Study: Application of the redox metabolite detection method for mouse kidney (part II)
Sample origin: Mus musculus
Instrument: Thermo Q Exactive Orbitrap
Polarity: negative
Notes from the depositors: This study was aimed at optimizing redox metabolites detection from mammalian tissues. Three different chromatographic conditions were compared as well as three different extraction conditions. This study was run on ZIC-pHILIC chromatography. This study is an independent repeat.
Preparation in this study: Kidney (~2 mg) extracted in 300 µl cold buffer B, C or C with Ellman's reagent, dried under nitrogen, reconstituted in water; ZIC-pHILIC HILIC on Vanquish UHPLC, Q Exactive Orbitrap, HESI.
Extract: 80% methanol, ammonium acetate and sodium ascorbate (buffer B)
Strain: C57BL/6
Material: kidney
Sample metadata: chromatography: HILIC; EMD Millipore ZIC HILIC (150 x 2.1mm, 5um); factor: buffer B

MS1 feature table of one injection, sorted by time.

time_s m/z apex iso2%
360 229.083 1.0e5 -
360 359.085 1.0e5 -
360 169.098 7.9e4 -
360 241.145 7.4e4 -
360 99.045 5.1e4 -
361 244.094 1.0e5 -
361 384.153 2.2e5 -
361 88.040 7.0e4 -
361 155.072 6.2e4 -
361 187.061 6.2e4 -
361 94.984 6.1e4 -
361 221.155 4.7e4 -
363 125.900 8.6e4 -
363 182.010 6.6e4 -
363 141.056 5.8e4 -
363 199.016 5.4e4 -
363 194.082 5.1e4 -
364 165.032 3.5e5 -
364 124.988 3.4e5 -
364 187.014 1.3e5 -
364 340.071 1.1e5 -
364 185.082 7.0e4 -
364 455.106 6.7e4 -
364 407.138 4.6e4 -
364 240.046 4.6e4 -
366 99.009 1.9e5 -
366 112.988 1.7e5 -
366 336.057 1.4e5 -
366 117.075 1.1e5 -
366 149.047 1.1e5 -
366 116.934 1.1e5 -
366 477.088 8.1e4 -
366 194.869 6.9e4 -
366 185.118 6.0e4 -
367 169.087 9.1e4 -
367 150.040 7.6e4 -
367 159.078 5.6e4 -
367 322.060 5.3e4 -
367 362.045 4.6e4 -
369 144.030 4.3e5 -
369 254.698 4.0e5 -
369 369.061 2.0e5 -
369 143.046 1.8e5 -
369 340.104 9.7e4 -
369 239.060 8.7e4 -
369 347.026 8.4e4 -
369 134.082 7.8e4 -
369 408.061 6.6e4 -
369 432.586 6.2e4 -
369 92.022 5.4e4 -
370 154.058 4.2e5 -
370 187.033 2.5e5 -
370 126.020 2.3e5 -
370 190.036 1.8e5 -
370 116.018 9.8e4 -
370 317.019 9.8e4 -
370 178.037 8.0e4 -
370 209.030 5.1e4 -
372 112.040 1.1e5 -
372 172.025 6.8e4 -
372 88.988 6.2e4 -
372 172.143 5.7e4 -
372 378.068 5.6e4 -
372 107.050 4.7e4 -
373 361.042 3.0e5 -
373 432.085 2.3e5 -
373 179.030 8.1e4 -
373 332.062 7.9e4 -
373 145.123 7.2e4 -
373 149.097 6.6e4 -
373 341.036 5.8e4 -
373 323.026 5.6e4 -
373 100.961 4.8e4 -
374 397.039 1.1e5 -
375 147.030 3.5e5 -
375 130.999 1.2e5 -
375 157.014 1.2e5 -
375 265.002 1.1e5 -
375 180.976 9.9e4 -
375 143.035 9.2e4 -
375 225.065 9.1e4 -
375 160.949 6.7e4 -
375 116.080 6.5e4 -
375 139.999 6.3e4 -
375 419.021 4.8e4 -
375 130.051 4.6e4 -
376 111.009 3.8e5 -
376 146.046 3.2e5 -
376 145.014 2.2e5 -
376 271.007 1.4e5 -
376 83.014 1.1e5 -
376 98.001 6.9e4 -
376 169.992 6.0e4 -
376 190.044 5.2e4 -
376 194.991 4.9e4 -
378 148.986 4.2e5 -
378 187.016 2.2e5 -
378 125.996 8.6e4 -
378 228.993 7.3e4 -
378 141.019 6.7e4 -
